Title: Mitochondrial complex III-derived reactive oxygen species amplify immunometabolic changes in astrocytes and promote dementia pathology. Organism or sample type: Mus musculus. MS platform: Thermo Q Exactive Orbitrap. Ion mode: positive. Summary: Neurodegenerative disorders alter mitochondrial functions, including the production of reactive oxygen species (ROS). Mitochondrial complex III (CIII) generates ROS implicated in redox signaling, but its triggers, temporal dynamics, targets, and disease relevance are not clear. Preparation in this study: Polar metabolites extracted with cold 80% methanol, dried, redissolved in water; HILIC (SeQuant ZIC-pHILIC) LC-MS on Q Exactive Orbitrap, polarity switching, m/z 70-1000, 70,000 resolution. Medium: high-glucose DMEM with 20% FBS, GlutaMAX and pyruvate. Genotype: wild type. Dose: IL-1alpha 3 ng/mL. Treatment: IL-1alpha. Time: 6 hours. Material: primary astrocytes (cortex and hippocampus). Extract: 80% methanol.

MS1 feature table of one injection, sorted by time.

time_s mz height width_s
913 301.984 3.1e4 53
914 380.857 5.5e4 45
914 714.558 5.2e4 33
914 456.966 4.7e4 17
914 284.959 4.6e4 39
916 243.983 1.2e5 48
916 262.906 1.1e5 44
916 331.944 3.1e4 50
917 372.034 1.6e5 17
917 128.953 3.2e4 41
920 466.112 7.0e4 14
920 487.212 4.5e4 26
922 247.003 4.1e4 50
924 643.942 2.7e5 17
924 741.919 1.0e5 17
924 763.901 8.7e4 16
924 665.924 8.2e4 17
924 585.959 5.3e4 16
925 586.993 2.1e5 21
925 562.993 1.9e5 17
925 545.964 1.6e5 19
925 581.003 1.2e5 17
925 545.981 7.9e4 16
925 605.986 3.1e4 19
926 152.056 3.2e4 24
927 264.053 5.2e4 17
927 326.163 5.1e4 23
929 546.966 4.2e4 22
931 325.160 3.6e5 26
931 358.029 7.4e4 17
931 362.984 4.4e4 18
933 347.142 4.5e4 23
933 790.048 4.2e4 19
934 341.003 1.6e5 19
934 670.102 6.5e4 20
935 275.978 3.3e4 70
935 779.881 3.2e4 19
935 779.335 3.1e4 33
936 463.012 1.2e5 37
936 487.108 3.7e4 24
938 189.134 9.5e4 20
938 130.080 8.4e4 8
938 714.725 7.4e4 14
938 692.070 6.1e4 22
938 118.082 5.7e4 46
938 174.123 4.5e4 15
938 714.810 3.7e4 9
939 130.080 9.1e4 19
939 97.076 6.3e4 371
939 136.076 5.2e4 363
940 147.105 4.0e5 15
940 114.066 3.8e5 5
940 104.107 2.5e5 5
940 199.001 1.6e5 5
940 180.086 1.3e5 5
940 147.101 1.0e5 14
940 156.113 9.5e4 6
940 195.036 8.1e4 5
940 155.081 6.1e4 155
940 127.086 5.5e4 360
940 399.144 5.4e4 29
940 196.004 3.2e4 14
940 168.123 3.2e4 253
940 181.097 3.1e4 29
941 89.107 2.0e5 34
941 111.091 8.7e4 205
943 147.122 1.5e5 15
943 533.123 6.1e4 24
943 120.090 4.1e4 308
943 225.089 3.6e4 20
943 413.176 3.5e4 16
943 119.083 3.1e4 224
944 422.035 2.0e5 18
944 603.024 1.0e5 20
944 101.107 8.7e4 20
944 316.189 4.8e4 20
944 625.004 3.8e4 21
944 317.185 3.5e4 16
945 581.040 1.1e5 16
945 72.081 1.1e5 42
945 112.076 8.3e4 24
945 128.107 6.7e4 353
945 291.112 5.9e4 23
945 186.185 5.7e4 366
945 74.023 5.0e4 21
945 535.111 4.3e4 18
945 512.142 3.5e4 16
945 165.066 3.2e4 106
945 218.186 3.2e4 25
946 727.145 4.1e5 14
946 293.217 3.6e5 15
946 405.008 3.6e5 16
946 289.053 1.9e5 33
946 749.127 1.6e5 15
946 873.250 9.1e4 13
946 513.128 8.4e4 21
946 340.189 7.2e4 18
946 511.155 4.6e4 16
946 140.107 3.9e4 170
946 156.102 3.9e4 154
